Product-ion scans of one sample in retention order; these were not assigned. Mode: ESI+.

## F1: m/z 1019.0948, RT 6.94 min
M/Z:
380.145; 381.077; 398.107; 529.115; 560.295; 561.238; 674.365; 704.383; 705.392; 706.363; 707.331; 846.573; 847.608; 848.591; 856.663; 872.587; 873.587; 874.636; 918.574; 919.565; 987.148; 1000.697
rel_int:
18; 3; 9; 3; 20; 4; 5; 100; 45; 17; 3; 27; 17; 10; 4; 12; 16; 4; 13; 9; 3; 7

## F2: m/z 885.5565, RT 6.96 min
M/Z:
292.834; 394.109; 410.897; 412.065; 429.085; 430.057; 431.019; 537.217; 548.959; 553.117; 558.194; 573.205; 591.238; 592.239; 593.134; 668.235; 738.341; 741.210; 865.421; 866.309; 867.504; 868.268
rel_int:
11; 22; 12; 39; 58; 100; 16; 11; 14; 11; 10; 12; 13; 57; 14; 12; 41; 13; 13; 33; 21; 24

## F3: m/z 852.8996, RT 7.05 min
M/Z:
356.866; 398.088; 399.165; 558.360; 560.289; 597.209; 626.136; 706.346; 706.670; 707.411; 708.373; 718.198; 793.458; 797.380; 808.334; 815.251; 820.335; 833.488; 834.211; 835.246; 835.444; 836.352
rel_int:
4; 32; 6; 4; 5; 5; 5; 100; 5; 68; 23; 4; 4; 4; 5; 6; 5; 5; 4; 5; 7; 5

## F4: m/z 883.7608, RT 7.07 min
M/Z:
281.046; 290.897; 309.006; 311.023; 313.974; 393.053; 411.075; 429.068; 430.049; 538.956; 540.044; 591.205; 674.587; 720.216; 737.362; 822.366; 829.422; 864.275; 865.331; 865.619; 866.236; 866.441
rel_int:
7; 8; 5; 6; 6; 5; 18; 100; 26; 5; 5; 38; 5; 5; 10; 7; 5; 15; 27; 7; 20; 6

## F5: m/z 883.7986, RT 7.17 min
M/Z:
292.921; 410.976; 411.168; 412.108; 428.031; 429.066; 469.210; 557.175; 570.054; 591.154; 591.338; 592.150; 696.054; 736.359; 737.308; 738.514; 841.318; 847.284; 864.234; 865.388; 866.350; 867.249
rel_int:
14; 26; 11; 11; 10; 100; 7; 10; 7; 49; 11; 8; 9; 7; 13; 7; 9; 9; 15; 33; 15; 7

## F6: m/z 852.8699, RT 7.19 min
M/Z:
293.081; 348.949; 398.170; 399.181; 437.025; 464.022; 481.805; 498.918; 525.116; 560.306; 591.209; 706.353; 707.403; 708.442; 775.209; 795.398; 816.193; 818.308; 833.359; 834.344; 835.439; 851.360
rel_int:
6; 5; 19; 6; 7; 6; 4; 4; 6; 5; 4; 100; 68; 14; 4; 4; 7; 6; 12; 7; 10; 5

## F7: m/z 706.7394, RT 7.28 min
M/Z:
336.995; 350.928; 376.014; 380.086; 381.871; 398.114; 409.981; 413.075; 428.930; 481.758; 517.085; 553.775; 560.267; 561.290; 646.086; 659.960; 669.335; 671.399; 672.335; 688.244; 689.144; 690.490
rel_int:
10; 9; 17; 9; 10; 20; 8; 7; 16; 16; 7; 8; 100; 51; 8; 8; 8; 12; 9; 23; 14; 9

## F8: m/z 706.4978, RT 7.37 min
M/Z:
227.960; 316.115; 321.834; 379.913; 393.959; 398.026; 406.147; 411.053; 503.835; 513.970; 537.459; 543.147; 560.326; 561.301; 569.303; 617.209; 619.991; 661.428; 675.304; 687.371; 688.300; 689.167
rel_int:
8; 5; 5; 7; 5; 14; 5; 6; 7; 7; 7; 9; 100; 38; 5; 6; 6; 5; 5; 12; 17; 25

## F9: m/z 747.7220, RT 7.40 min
M/Z:
220.961; 277.049; 294.964; 371.991; 418.052; 435.975; 481.061; 491.750; 571.488; 589.281; 629.375; 664.401; 703.428; 711.238; 712.961; 714.242; 717.183; 728.213; 729.265; 730.122; 730.365; 731.154
rel_int:
18; 66; 28; 24; 100; 23; 18; 20; 35; 20; 18; 20; 18; 18; 21; 27; 28; 68; 31; 17; 41; 49

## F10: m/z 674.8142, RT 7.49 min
M/Z:
320.048; 344.981; 346.009; 346.983; 360.972; 361.974; 363.008; 363.938; 364.966; 366.922; 402.008; 474.100; 532.209; 562.147; 614.314; 615.299; 639.260; 640.137; 656.268; 657.235; 658.219; 659.383
rel_int:
12; 72; 19; 4; 3; 100; 19; 4; 7; 2; 2; 2; 5; 3; 18; 6; 3; 3; 10; 4; 13; 2

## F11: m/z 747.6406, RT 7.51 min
M/Z:
235.868; 277.040; 376.053; 383.272; 384.991; 391.993; 417.199; 418.033; 418.908; 430.036; 435.975; 436.999; 488.995; 489.306; 541.241; 589.008; 619.366; 686.256; 711.389; 728.321; 729.320; 730.148
rel_int:
15; 52; 15; 14; 30; 18; 20; 49; 15; 21; 65; 100; 14; 23; 17; 16; 20; 25; 16; 35; 65; 23

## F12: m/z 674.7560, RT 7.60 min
M/Z:
275.991; 319.880; 344.945; 359.085; 361.976; 362.991; 364.028; 442.928; 564.155; 565.116; 590.147; 614.370; 615.279; 630.179; 638.096; 641.239; 643.368; 655.305; 656.276; 656.653; 657.383; 658.247
rel_int:
9; 15; 83; 14; 100; 14; 31; 9; 9; 16; 21; 14; 15; 11; 9; 26; 18; 12; 43; 17; 25; 37

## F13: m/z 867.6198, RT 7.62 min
M/Z:
284.937; 398.014; 431.084; 503.150; 556.079; 557.163; 563.241; 574.209; 628.150; 695.303; 722.503; 781.192; 812.055; 826.292; 832.492; 837.359; 848.358; 849.313; 849.561; 850.514; 851.465; 865.477
rel_int:
36; 42; 33; 56; 33; 41; 45; 42; 38; 31; 40; 50; 33; 44; 32; 42; 83; 76; 43; 100; 44; 56

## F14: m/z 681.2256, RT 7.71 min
M/Z:
283.976; 348.936; 350.927; 366.957; 367.958; 368.987; 370.049; 389.442; 426.024; 496.912; 498.005; 498.774; 539.129; 541.062; 550.236; 550.924; 551.213; 552.083; 645.185; 661.163; 662.200; 663.290
rel_int:
13; 33; 23; 100; 20; 74; 27; 13; 14; 21; 54; 11; 15; 27; 26; 27; 27; 22; 11; 26; 27; 33

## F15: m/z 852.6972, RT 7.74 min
M/Z:
398.221; 436.977; 437.987; 459.148; 523.056; 539.622; 541.266; 560.249; 601.206; 684.212; 692.318; 706.373; 707.353; 708.224; 708.408; 777.213; 810.614; 815.268; 816.551; 833.307; 834.129; 835.346
rel_int:
18; 100; 13; 6; 5; 7; 5; 7; 6; 6; 5; 95; 40; 8; 7; 6; 7; 5; 8; 6; 10; 6

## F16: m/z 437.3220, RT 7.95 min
M/Z:
223.770; 224.959; 243.022; 266.834; 296.208; 302.957; 303.912; 314.834; 373.145; 376.835; 407.992; 416.989
rel_int:
10; 9; 12; 35; 8; 100; 31; 12; 3; 18; 54; 9

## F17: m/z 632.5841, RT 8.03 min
M/Z:
231.909; 260.959; 277.115; 289.915; 290.913; 319.968; 320.926; 321.866; 335.979; 353.977; 489.992; 490.868; 499.960; 514.241; 569.235; 570.115; 586.231; 587.287; 589.773; 614.390; 615.227; 616.314
rel_int:
10; 11; 20; 13; 17; 51; 20; 12; 38; 19; 13; 11; 13; 14; 14; 11; 100; 26; 10; 47; 32; 11

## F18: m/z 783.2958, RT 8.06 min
M/Z:
350.987; 351.929; 388.242; 436.941; 452.897; 469.825; 470.876; 471.937; 515.005; 525.192; 586.366; 630.053; 641.058; 643.121; 649.168; 664.130; 722.352; 763.212; 764.331; 765.421; 766.385; 767.424
rel_int:
25; 58; 26; 38; 28; 49; 45; 24; 27; 25; 26; 32; 27; 77; 100; 40; 24; 27; 71; 71; 60; 34

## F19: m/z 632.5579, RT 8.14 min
M/Z:
233.834; 277.178; 289.987; 320.030; 320.915; 336.029; 336.932; 338.019; 339.105; 353.995; 429.991; 434.121; 442.183; 569.399; 586.274; 587.186; 587.399; 596.243; 598.397; 613.259; 614.345; 615.377
rel_int:
9; 8; 13; 100; 18; 84; 18; 13; 18; 12; 7; 15; 11; 13; 89; 35; 15; 10; 9; 10; 74; 9

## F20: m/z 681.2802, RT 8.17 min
M/Z:
209.960; 338.050; 350.899; 366.973; 367.982; 368.922; 369.957; 370.923; 391.032; 438.953; 480.959; 524.111; 537.132; 538.068; 539.060; 541.070; 580.015; 580.959; 637.214; 662.089; 662.412; 664.211
rel_int:
33; 38; 51; 77; 39; 82; 63; 38; 32; 83; 27; 25; 43; 28; 56; 100; 39; 31; 35; 56; 43; 26

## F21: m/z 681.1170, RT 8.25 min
M/Z:
350.894; 366.911; 368.876; 381.963; 384.950; 388.188; 389.358; 398.740; 398.947; 521.010; 539.064; 540.047; 540.816; 541.094; 542.939; 661.150; 661.407; 661.878; 662.174; 662.367; 663.317; 679.482
rel_int:
40; 34; 64; 15; 23; 21; 15; 17; 34; 15; 48; 38; 16; 100; 20; 78; 34; 23; 23; 18; 56; 15

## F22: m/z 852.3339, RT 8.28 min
M/Z:
398.130; 436.975; 437.954; 439.090; 482.991; 687.295; 706.405; 707.373; 708.331; 757.274; 774.334; 832.453; 834.432; 850.338
rel_int:
5; 100; 27; 2; 2; 2; 34; 19; 4; 2; 2; 3; 3; 2

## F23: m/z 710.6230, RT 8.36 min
M/Z:
360.053; 365.983; 381.144; 382.092; 385.275; 396.055; 396.235; 398.167; 409.101; 410.853; 445.116; 486.276; 557.303; 570.897; 583.204; 584.185; 649.181; 650.147; 666.370; 691.202; 692.281; 693.228
rel_int:
12; 10; 27; 33; 16; 16; 10; 14; 24; 11; 12; 10; 10; 24; 16; 14; 16; 11; 11; 30; 100; 45

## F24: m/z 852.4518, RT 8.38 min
M/Z:
242.866; 398.116; 417.928; 436.988; 437.879; 439.149; 541.112; 555.960; 581.178; 621.303; 633.558; 706.351; 707.369; 733.951; 739.085; 787.437; 817.196; 833.419; 834.342; 835.455; 836.333; 850.291
rel_int:
11; 39; 8; 98; 22; 9; 14; 9; 9; 14; 8; 100; 54; 9; 9; 10; 15; 27; 20; 10; 10; 8

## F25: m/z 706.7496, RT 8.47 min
M/Z:
345.928; 396.865; 397.994; 483.084; 497.085; 535.024; 560.256; 561.234; 563.022; 564.116; 601.209; 605.335; 620.022; 661.334; 669.252; 671.106; 672.149; 673.299; 687.413; 688.229; 688.456; 689.299
rel_int:
14; 18; 16; 13; 13; 17; 100; 22; 13; 34; 31; 15; 14; 16; 23; 13; 21; 23; 31; 20; 54; 35

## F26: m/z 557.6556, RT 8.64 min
M/Z:
209.834; 219.834; 240.959; 293.024; 310.959; 314.991; 323.209; 415.248; 424.116; 443.065; 446.671; 451.148; 473.191; 521.295; 522.261; 522.574; 539.350; 540.231; 540.331; 540.629; 540.998; 541.248
rel_int:
13; 8; 10; 14; 11; 9; 9; 13; 9; 9; 9; 17; 10; 100; 60; 22; 41; 30; 8; 13; 14; 16

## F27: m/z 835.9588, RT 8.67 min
M/Z:
249.085; 346.864; 381.991; 433.930; 462.428; 496.179; 523.019; 529.078; 536.992; 554.303; 563.240; 674.340; 701.495; 703.022; 707.205; 792.389; 816.325; 817.092; 817.411; 818.245; 819.441; 820.478
rel_int:
23; 28; 24; 32; 24; 20; 20; 30; 24; 22; 20; 48; 20; 22; 41; 39; 40; 38; 69; 57; 100; 35

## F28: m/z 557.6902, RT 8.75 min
M/Z:
238.895; 255.021; 305.052; 319.116; 327.053; 350.863; 380.083; 397.147; 423.238; 426.959; 456.802; 477.178; 493.197; 516.053; 522.080; 537.554; 539.396; 540.303
rel_int:
16; 15; 25; 69; 35; 48; 30; 100; 49; 20; 17; 36; 7; 66; 13; 98; 21; 52

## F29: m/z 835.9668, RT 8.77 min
M/Z:
266.022; 327.928; 365.022; 439.022; 443.710; 455.118; 478.118; 556.928; 641.202; 646.272; 695.428; 698.339; 702.116; 748.113; 750.341; 761.466; 790.288; 816.327; 818.206; 818.347; 818.554; 819.323
rel_int:
29; 23; 24; 23; 31; 37; 23; 24; 23; 45; 29; 38; 29; 47; 25; 32; 25; 62; 65; 23; 23; 100

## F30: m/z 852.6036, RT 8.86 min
M/Z:
333.303; 396.902; 398.115; 503.154; 518.240; 521.084; 535.178; 542.059; 555.232; 557.202; 578.959; 662.429; 679.421; 706.387; 707.396; 708.258; 735.344; 738.212; 833.378; 834.159; 834.414; 850.465
rel_int:
14; 11; 30; 16; 13; 11; 19; 16; 13; 21; 10; 10; 14; 100; 78; 10; 13; 12; 41; 26; 11; 17

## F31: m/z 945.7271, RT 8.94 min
M/Z:
407.133; 493.213; 535.333; 650.098; 676.492; 746.505; 771.606; 801.513; 881.549; 882.524; 897.652; 899.547; 913.674; 914.447; 915.638; 926.457; 927.629; 928.275; 928.455; 928.721; 929.731; 943.676
rel_int:
16; 12; 26; 12; 17; 14; 12; 11; 16; 17; 12; 20; 14; 11; 19; 22; 100; 13; 14; 34; 46; 13

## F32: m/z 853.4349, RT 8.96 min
M/Z:
331.966; 399.023; 537.016; 539.177; 542.147; 554.120; 633.335; 655.451; 706.407; 707.469; 771.146; 791.898; 807.787; 809.805; 833.590; 834.584; 835.246; 835.494; 836.290; 836.554; 837.447; 851.485
rel_int:
17; 20; 32; 25; 22; 18; 23; 19; 81; 51; 21; 28; 17; 17; 26; 37; 18; 31; 18; 43; 22; 100

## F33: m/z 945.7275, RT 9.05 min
M/Z:
458.024; 633.326; 641.339; 649.193; 659.236; 678.287; 679.256; 680.137; 681.120; 717.225; 784.433; 835.381; 864.151; 901.336; 911.553; 913.585; 926.495; 927.414; 927.561; 928.339; 928.579; 943.640
rel_int:
25; 25; 33; 22; 51; 35; 24; 24; 100; 19; 20; 37; 28; 29; 20; 29; 47; 56; 28; 35; 22; 23

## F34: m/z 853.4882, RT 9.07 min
M/Z:
252.773; 390.928; 539.229; 542.274; 557.256; 559.485; 573.437; 664.267; 667.512; 681.509; 682.458; 706.404; 707.346; 753.539; 761.384; 817.679; 833.466; 834.354; 835.334; 835.681; 836.621; 851.486
rel_int:
9; 12; 16; 9; 11; 9; 11; 9; 20; 12; 11; 17; 21; 15; 9; 14; 17; 12; 34; 100; 47; 21

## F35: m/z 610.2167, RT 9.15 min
M/Z:
310.927; 311.933; 319.894; 329.956; 331.944; 332.961; 333.974; 345.868; 454.018; 467.104; 482.030; 485.124; 499.034; 500.075; 525.045; 537.130; 538.091; 539.100; 540.111; 590.193; 591.316; 592.181
rel_int:
17; 12; 8; 14; 100; 20; 21; 7; 9; 10; 9; 7; 41; 18; 11; 7; 8; 21; 7; 7; 10; 15

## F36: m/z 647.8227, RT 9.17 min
M/Z:
279.064; 330.948; 331.938; 332.936; 334.048; 334.985; 350.930; 351.421; 351.912; 352.942; 535.059; 610.241; 610.849; 611.254; 612.233; 628.321; 628.739; 629.151; 630.290; 630.675; 631.014; 631.301
rel_int:
8; 8; 21; 34; 12; 42; 74; 6; 16; 100; 6; 86; 27; 59; 32; 41; 27; 69; 34; 9; 15; 12

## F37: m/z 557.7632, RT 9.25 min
M/Z:
221.092; 238.998; 279.240; 283.052; 291.075; 293.167; 349.147; 363.177; 395.180; 401.201; 409.003; 411.150; 419.048; 433.181; 439.217; 447.205; 473.234; 503.159; 521.408; 522.254; 539.416; 540.286
rel_int:
17; 24; 37; 45; 27; 19; 19; 40; 19; 43; 26; 31; 31; 30; 17; 20; 38; 23; 100; 24; 71; 32

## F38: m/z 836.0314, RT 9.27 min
M/Z:
327.068; 354.125; 378.024; 523.130; 526.316; 532.263; 555.423; 556.094; 556.337; 557.262; 753.405; 755.338; 799.580; 800.701; 816.196; 816.615; 817.113; 817.309; 817.519; 817.683; 818.598; 819.556
rel_int:
28; 26; 25; 30; 24; 31; 35; 27; 26; 30; 28; 29; 47; 33; 43; 32; 26; 49; 68; 39; 100; 58

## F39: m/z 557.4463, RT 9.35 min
M/Z:
181.066; 209.058; 252.001; 286.117; 305.099; 331.178; 335.014; 377.179; 380.085; 409.061; 415.272; 417.178; 502.473; 519.285; 520.322; 521.167; 522.245; 538.082; 538.346; 539.273; 540.311; 541.117
rel_int:
20; 32; 18; 23; 17; 29; 23; 18; 19; 23; 20; 20; 23; 31; 23; 44; 36; 31; 19; 100; 40; 41

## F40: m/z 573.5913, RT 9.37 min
M/Z:
277.068; 295.039; 383.141; 385.140; 386.952; 387.173; 388.084; 401.153; 433.065; 437.141; 457.146; 458.137; 459.143; 473.282; 474.083; 490.127; 519.299; 526.214; 537.331; 555.267; 556.309; 557.402
rel_int:
14; 8; 5; 5; 6; 14; 8; 15; 7; 4; 5; 4; 8; 7; 6; 4; 9; 5; 11; 100; 23; 9

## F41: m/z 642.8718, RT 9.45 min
M/Z:
235.781; 239.943; 274.931; 292.952; 329.744; 329.961; 331.941; 347.924; 348.963; 349.929; 350.888; 370.108; 370.717; 390.960; 402.297; 402.651; 571.147; 585.016; 599.247; 600.107; 624.298; 626.185
rel_int:
9; 15; 12; 19; 10; 21; 20; 100; 86; 72; 27; 8; 11; 9; 26; 16; 17; 14; 28; 13; 20; 40

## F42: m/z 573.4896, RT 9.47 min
M/Z:
222.996; 251.116; 260.990; 276.937; 298.059; 318.147; 360.115; 385.283; 395.928; 399.303; 408.991; 410.234; 417.209; 422.897; 437.084; 457.182; 458.957; 473.414; 527.303; 538.148; 555.206; 556.286
rel_int:
30; 23; 20; 29; 19; 24; 27; 28; 21; 50; 30; 29; 26; 25; 18; 34; 35; 20; 26; 33; 100; 45

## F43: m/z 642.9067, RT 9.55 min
M/Z:
324.022; 347.955; 348.924; 349.983; 365.855; 374.149; 398.370; 402.897; 436.950; 442.988; 470.209; 504.981; 507.210; 527.678; 531.165; 584.961; 602.931; 606.377; 624.124; 625.170; 626.041; 626.268
rel_int:
17; 74; 50; 36; 34; 18; 18; 33; 24; 34; 19; 100; 21; 16; 17; 16; 21; 17; 19; 41; 45; 92

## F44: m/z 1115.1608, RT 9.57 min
M/Z:
398.107; 705.352; 706.403; 707.370; 734.427; 735.313; 764.420; 818.302; 820.334; 829.430; 834.490; 835.306; 957.314; 968.681; 969.733; 970.634; 971.668; 1077.447; 1095.548; 1096.433; 1097.424; 1098.526
rel_int:
24; 25; 98; 38; 37; 43; 54; 30; 30; 34; 100; 46; 39; 63; 63; 60; 84; 28; 79; 40; 50; 35

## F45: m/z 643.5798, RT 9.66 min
M/Z:
282.973; 293.084; 308.916; 329.884; 346.006; 347.958; 348.956; 349.980; 350.958; 402.884; 404.019; 475.934; 514.126; 527.128; 571.090; 572.138; 583.198; 585.075; 586.121; 624.298; 626.259; 627.193
rel_int:
5; 15; 6; 5; 5; 44; 47; 48; 100; 12; 6; 6; 5; 12; 17; 12; 8; 7; 5; 13; 22; 6

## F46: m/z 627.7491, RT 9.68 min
M/Z:
203.072; 243.917; 301.084; 320.052; 329.962; 330.999; 331.932; 332.952; 333.953; 335.001; 346.112; 348.004; 348.965; 349.926; 350.865; 368.687; 383.962; 384.652; 515.114; 608.396; 610.279; 611.213
rel_int:
18; 11; 12; 13; 12; 24; 20; 17; 38; 30; 16; 34; 46; 100; 14; 21; 13; 17; 12; 15; 31; 30

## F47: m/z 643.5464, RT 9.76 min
M/Z:
213.053; 233.022; 306.116; 313.053; 320.709; 322.804; 331.957; 333.951; 348.033; 348.866; 366.147; 490.085; 555.334; 598.120; 599.491; 607.315; 623.872; 624.255; 625.225; 625.493; 626.170; 627.335
rel_int:
16; 21; 28; 16; 15; 29; 20; 24; 31; 19; 20; 15; 17; 26; 25; 19; 21; 61; 35; 24; 100; 31

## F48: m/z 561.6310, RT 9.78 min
M/Z:
207.116; 251.178; 273.076; 293.274; 315.897; 318.962; 333.084; 382.136; 400.025; 411.960; 431.277; 432.147; 433.205; 445.289; 463.368; 525.157; 525.413; 527.306; 528.210; 543.270; 543.743; 544.417
rel_int:
30; 40; 47; 37; 23; 33; 21; 31; 60; 46; 100; 26; 54; 46; 45; 21; 66; 23; 29; 55; 23; 48

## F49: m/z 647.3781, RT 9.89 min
M/Z:
235.889; 329.931; 330.991; 331.980; 332.983; 335.017; 347.938; 348.984; 349.977; 350.969; 351.976; 353.021; 369.006; 404.985; 405.223; 532.092; 533.000; 546.157; 589.194; 628.237; 629.261; 630.329
rel_int:
5; 4; 4; 26; 9; 4; 4; 17; 72; 100; 29; 27; 5; 7; 4; 16; 7; 9; 3; 22; 16; 4

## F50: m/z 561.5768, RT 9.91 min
M/Z:
172.959; 225.991; 237.803; 246.896; 247.928; 264.990; 279.063; 282.959; 347.878; 367.959; 373.022; 398.085; 434.979; 444.837; 480.053; 497.834; 514.994; 516.022; 542.188; 543.182; 545.084; 547.180
rel_int:
42; 61; 82; 18; 79; 85; 47; 63; 50; 56; 51; 18; 84; 48; 22; 60; 35; 21; 100; 26; 71; 19

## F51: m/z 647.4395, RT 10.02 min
M/Z:
329.925; 331.974; 333.006; 334.979; 347.914; 348.944; 349.957; 350.964; 351.943; 352.962; 405.332; 406.216; 532.107; 533.052; 536.050; 561.137; 575.145; 627.756; 628.278; 629.297; 630.263; 631.313
rel_int:
15; 91; 38; 17; 9; 14; 100; 88; 29; 87; 11; 10; 16; 9; 22; 16; 22; 9; 60; 42; 14; 11

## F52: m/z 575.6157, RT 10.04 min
M/Z:
162.909; 182.951; 261.099; 279.088; 280.094; 297.040; 326.209; 335.053; 395.022; 428.946; 431.209; 447.084; 487.553; 521.428; 528.803; 529.205; 530.260; 531.209; 549.585; 557.238; 557.503; 559.741
rel_int:
21; 13; 28; 100; 17; 40; 15; 19; 13; 15; 18; 19; 24; 19; 15; 46; 16; 21; 27; 17; 26; 26

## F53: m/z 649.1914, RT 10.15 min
M/Z:
332.957; 334.908; 335.945; 337.201; 351.939; 352.925; 404.773; 416.897; 481.016; 482.051; 483.048; 507.147; 564.084; 586.118; 595.241; 603.308; 614.242; 629.264; 629.488; 630.473; 632.394; 647.616
rel_int:
13; 16; 19; 24; 20; 17; 25; 17; 100; 48; 15; 24; 22; 25; 21; 15; 16; 27; 24; 27; 26; 26

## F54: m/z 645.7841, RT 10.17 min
M/Z:
253.716; 310.910; 311.852; 312.877; 335.032; 349.904; 350.911; 353.053; 355.039; 356.024; 378.061; 450.651; 459.029; 460.092; 464.070; 522.147; 562.368; 598.241; 626.437; 627.372; 628.106; 629.291
rel_int:
8; 56; 47; 14; 15; 13; 15; 10; 37; 35; 8; 11; 100; 16; 17; 9; 8; 11; 26; 28; 18; 25

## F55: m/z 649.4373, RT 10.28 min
M/Z:
235.053; 255.959; 331.834; 334.923; 353.021; 369.085; 378.089; 379.084; 394.045; 465.303; 469.241; 476.272; 508.991; 509.216; 514.116; 592.116; 604.276; 623.494; 630.423; 631.276; 632.321; 633.241
rel_int:
49; 91; 57; 38; 53; 39; 82; 57; 96; 50; 75; 42; 79; 62; 46; 85; 41; 48; 100; 69; 59; 53

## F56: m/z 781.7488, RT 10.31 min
M/Z:
279.084; 334.971; 464.960; 467.103; 468.230; 474.834; 485.037; 542.240; 560.053; 617.330; 620.524; 680.304; 686.335; 698.126; 699.154; 713.326; 734.180; 746.059; 762.309; 763.459; 764.278; 764.469
rel_int:
19; 51; 19; 39; 22; 16; 23; 18; 19; 32; 19; 22; 21; 49; 27; 29; 19; 16; 36; 44; 21; 100

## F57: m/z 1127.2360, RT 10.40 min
M/Z:
595.309; 696.414; 714.385; 715.397; 807.476; 808.478; 825.422; 826.434; 843.479; 844.427; 908.510; 909.478; 1090.700; 1091.728; 1106.925; 1107.822; 1108.738; 1109.000; 1109.664; 1110.625
rel_int:
3; 4; 9; 3; 4; 2; 8; 3; 41; 15; 6; 2; 9; 9; 2; 3; 100; 10; 69; 21

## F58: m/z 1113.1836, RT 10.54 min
M/Z:
595.287; 682.353; 700.417; 701.380; 811.405; 812.444; 829.416; 830.446; 908.485; 1076.702; 1077.685; 1078.590; 1094.739; 1095.074; 1095.628; 1096.624
rel_int:
3; 2; 8; 2; 4; 3; 23; 7; 3; 9; 4; 2; 100; 2; 56; 16

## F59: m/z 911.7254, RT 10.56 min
M/Z:
462.867; 486.181; 536.178; 584.647; 599.196; 601.198; 613.523; 615.303; 616.150; 616.492; 654.447; 657.553; 751.680; 790.424; 792.492; 801.398; 833.053; 833.492; 892.548; 893.521; 894.594; 895.491
rel_int:
45; 41; 38; 51; 46; 65; 58; 45; 65; 38; 100; 44; 43; 58; 57; 46; 38; 37; 66; 60; 61; 53

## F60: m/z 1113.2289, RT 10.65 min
M/Z:
682.332; 700.385; 701.427; 793.375; 795.400; 811.392; 829.395; 830.399; 908.409; 1076.654; 1077.653; 1078.597; 1094.725; 1095.684; 1096.648
rel_int:
4; 10; 3; 2; 2; 4; 23; 8; 2; 7; 8; 3; 100; 56; 20

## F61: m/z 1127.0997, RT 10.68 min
M/Z:
595.325; 696.386; 714.391; 715.364; 807.520; 825.394; 826.443; 843.467; 844.404; 908.541; 909.632; 1090.724; 1091.696; 1108.736; 1109.660; 1110.690
rel_int:
2; 4; 9; 3; 3; 3; 3; 28; 9; 5; 2; 7; 5; 100; 60; 11

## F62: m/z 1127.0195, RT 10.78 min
M/Z:
595.293; 631.338; 696.389; 697.426; 708.419; 714.426; 715.409; 807.455; 808.446; 825.445; 826.428; 843.445; 844.499; 908.512; 909.497; 922.538; 1090.676; 1091.675; 1106.903; 1108.722; 1109.631; 1110.599
rel_int:
5; 2; 4; 2; 3; 11; 4; 2; 3; 8; 4; 28; 8; 8; 4; 2; 14; 10; 2; 100; 57; 8

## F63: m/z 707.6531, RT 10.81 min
M/Z:
338.177; 339.210; 350.964; 379.022; 418.897; 434.022; 474.868; 492.880; 525.076; 534.327; 550.303; 566.616; 589.429; 596.334; 624.026; 626.151; 627.068; 627.897; 646.647; 671.423; 676.286; 690.423
rel_int:
54; 19; 18; 28; 38; 24; 45; 23; 100; 24; 41; 23; 20; 29; 19; 18; 33; 24; 33; 32; 59; 52

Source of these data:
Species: Fungi
Mass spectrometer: amaZon X
Preparation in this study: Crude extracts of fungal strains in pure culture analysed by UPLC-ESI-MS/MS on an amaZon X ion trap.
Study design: Crude extracts of many fungal strains isolated from plant root endosphere were profiled by UPLC-ESI-MS/MS for chemotaxonomy. Each run is a different strain in pure culture.
Material: crude extract of pure fungal culture
Method: UPLC-ESI-MS/MS, amaZon X
Setting: root endosphere isolate
Title: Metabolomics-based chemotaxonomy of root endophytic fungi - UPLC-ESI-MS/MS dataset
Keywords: Endophytes, Fungi
